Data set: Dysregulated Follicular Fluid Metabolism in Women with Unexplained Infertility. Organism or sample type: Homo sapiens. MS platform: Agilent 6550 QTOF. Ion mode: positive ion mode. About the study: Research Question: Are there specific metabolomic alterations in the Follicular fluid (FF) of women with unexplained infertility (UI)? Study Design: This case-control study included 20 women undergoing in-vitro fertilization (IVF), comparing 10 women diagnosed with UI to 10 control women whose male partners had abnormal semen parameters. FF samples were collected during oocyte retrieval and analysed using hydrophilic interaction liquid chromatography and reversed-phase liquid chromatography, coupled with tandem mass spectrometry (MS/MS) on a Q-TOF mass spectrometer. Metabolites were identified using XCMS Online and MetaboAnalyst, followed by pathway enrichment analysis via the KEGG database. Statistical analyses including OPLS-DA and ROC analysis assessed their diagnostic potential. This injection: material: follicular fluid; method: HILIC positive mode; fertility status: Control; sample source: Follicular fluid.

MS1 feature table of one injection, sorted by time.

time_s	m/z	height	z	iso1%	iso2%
402	518.222	1.2e4	-	-	-
402	562.332	1.1e4	-	-	-
402	374.132	1.1e4	-	-	-
402	537.305	1.1e4	-	-	-
402	630.320	1.1e4	-	-	-
402	460.253	1.0e4	1	38	-
402	573.263	9.9e3	-	-	-
402	633.367	9.3e3	-	-	-
402	494.272	9.0e3	-	-	-
402	689.358	8.2e3	-	-	-
402	521.273	7.7e3	-	-	-
402	687.341	7.7e3	-	-	-
402	445.169	7.6e3	-	-	-
402	340.192	7.6e3	-	-	-
402	404.143	6.9e3	-	-	-
402	701.357	6.8e3	-	-	-
402	156.100	6.6e3	-	-	-
402	744.399	6.5e3	-	-	-
402	592.336	6.4e3	-	-	-
402	402.163	6.0e3	-	-	-
402	646.316	5.9e3	-	-	-
402	488.211	5.9e3	-	-	-
402	549.304	5.9e3	-	-	-
402	453.280	5.8e3	-	-	-
402	346.175	5.8e3	-	-	-
402	589.259	5.7e3	-	-	-
402	532.238	5.2e3	-	-	-
402	428.136	4.9e3	-	-	-
402	687.372	4.8e3	-	-	-
402	480.284	4.6e3	-	-	-
402	448.217	4.2e3	-	-	-
402	747.442	3.3e3	-	-	-
402	166.084	2.9e3	-	-	-
405	523.287	1.2e4	1	34	-
405	619.351	1.1e4	1	42	-
405	718.387	1.0e4	-	-	-
405	673.362	1.0e4	-	-	-
405	465.279	9.6e3	-	-	-
405	649.365	9.5e3	-	-	-
405	635.349	9.4e3	-	-	-
405	550.331	8.8e3	1	46	-
405	481.278	8.4e3	-	-	-
405	690.387	8.3e3	-	-	-
405	732.400	8.3e3	-	-	-
405	704.402	8.0e3	-	-	-
405	381.213	7.9e3	-	-	-
405	637.366	7.9e3	-	-	-
405	631.347	7.3e3	-	-	-
405	621.368	7.3e3	-	-	-
405	608.343	6.9e3	-	-	-
405	560.314	6.9e3	-	-	-
405	607.353	6.8e3	-	-	-
405	468.279	6.7e3	-	-	-
405	730.385	6.4e3	-	-	-
405	559.511	6.3e3	-	-	-
405	702.386	6.1e3	-	-	-
405	523.319	6.0e3	-	-	-
405	552.315	6.0e3	-	-	-
405	594.324	5.9e3	-	-	-
405	645.363	5.9e3	-	-	-
405	539.318	5.7e3	-	-	-
405	524.318	5.6e3	-	-	-
405	692.406	5.6e3	-	-	-
405	775.440	5.3e3	-	-	-
405	678.394	5.2e3	-	-	-
405	716.401	5.1e3	-	-	-
405	172.106	5.1e3	-	-	-
405	582.354	5.0e3	-	-	-
405	595.358	5.0e3	-	-	-
405	663.378	5.0e3	-	-	-
405	635.379	4.9e3	-	-	-
405	531.252	4.8e3	-	-	-
405	761.426	4.7e3	-	-	-
405	653.360	4.6e3	-	-	-
405	460.216	4.4e3	-	-	-
405	708.404	4.0e3	-	-	-
405	579.356	3.9e3	-	-	-
405	763.443	3.4e3	-	-	-
405	469.313	3.2e3	-	-	-
408	596.339	1.1e4	-	-	-
408	536.317	9.2e3	-	-	-
408	639.381	9.0e3	1	36	-
408	651.381	8.4e3	-	-	-
408	426.268	7.7e3	-	-	-
408	538.330	7.7e3	-	-	-
408	623.381	7.3e3	-	-	-
408	552.345	6.8e3	-	-	-
408	158.126	6.1e3	-	-	-
408	594.358	5.3e3	-	-	-
408	710.418	5.0e3	-	-	-
408	667.379	4.7e3	-	-	-
408	587.543	4.5e3	-	-	-
408	238.108	4.4e3	-	-	-
408	722.420	4.2e3	-	-	-
408	653.392	4.0e3	-	-	-
408	665.396	3.5e3	-	-	-
408	307.165	3.2e3	-	-	-
408	172.150	3.0e3	-	-	-
412	135.046	7.5e3	-	-	-
415	242.281	8.4e3	-	-	-
